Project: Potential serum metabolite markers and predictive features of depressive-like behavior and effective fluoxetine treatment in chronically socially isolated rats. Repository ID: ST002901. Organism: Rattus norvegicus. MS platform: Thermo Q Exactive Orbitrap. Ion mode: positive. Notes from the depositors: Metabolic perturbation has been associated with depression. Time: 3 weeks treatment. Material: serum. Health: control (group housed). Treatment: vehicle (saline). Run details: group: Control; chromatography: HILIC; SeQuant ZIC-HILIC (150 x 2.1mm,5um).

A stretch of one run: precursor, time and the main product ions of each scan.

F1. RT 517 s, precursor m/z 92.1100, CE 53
- + 0-5%: 56.013; 61.065
- ++ 5-25%: 52.019; 74.087
- +++ 25-100%: 92.111

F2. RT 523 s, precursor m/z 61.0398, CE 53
- + 0-5%: 55.037; 59.036
- +++ 25-100%: 61.040

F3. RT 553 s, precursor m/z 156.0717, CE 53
- + 0-5%: 78.067; 156.072
- ++ 5-25%: 77.028; 91.040; 107.066; 138.049
- +++ 25-100%: 60.057; 63.018; 109.064

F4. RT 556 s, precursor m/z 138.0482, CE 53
- + 0-5%: 50.015; 60.044; 78.037; 79.013; 88.040; 89.893; 94.031; 109.050
- ++ 5-25%: 57.053; 61.002; 74.005; 76.997; 89.024; 89.042; 108.011
- +++ 25-100%: 63.018; 75.013; 91.040; 138.049

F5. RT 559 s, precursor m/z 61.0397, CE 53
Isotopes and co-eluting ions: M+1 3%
- + 0-5%: 61.085
- ++ 5-25%: 61.011
- +++ 25-100%: 61.040

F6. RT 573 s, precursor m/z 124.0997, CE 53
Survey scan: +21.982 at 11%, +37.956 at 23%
- + 0-5%: 60.057
- ++ 5-25%: 61.065
- +++ 25-100%: 59.068; 77.091

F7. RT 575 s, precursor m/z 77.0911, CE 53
- + 0-5%: 57.052
- ++ 5-25%: 60.057
- +++ 25-100%: 59.068; 61.065; 77.091

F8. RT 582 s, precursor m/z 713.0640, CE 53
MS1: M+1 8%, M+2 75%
- +++ 25-100%: 60.044; 132.059; 167.899; 191.198; 509.554

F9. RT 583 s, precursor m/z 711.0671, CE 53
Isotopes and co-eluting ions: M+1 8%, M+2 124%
- ++ 5-25%: 63.064; 132.078; 154.942
- +++ 25-100%: 91.951; 170.860; 193.049; 334.135; 338.050; 489.524; 636.691

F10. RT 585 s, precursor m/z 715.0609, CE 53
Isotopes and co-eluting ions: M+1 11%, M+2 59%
- +++ 25-100%: 128.849; 216.925; 284.345; 285.042

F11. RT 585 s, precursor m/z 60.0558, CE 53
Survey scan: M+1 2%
- + 0-5%: 60.081
- +++ 25-100%: 60.056

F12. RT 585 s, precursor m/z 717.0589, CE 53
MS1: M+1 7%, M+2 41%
- ++ 5-25%: 57.041
- +++ 25-100%: 90.913; 91.952; 105.877; 199.806; 363.746; 413.928; 471.218; 567.920
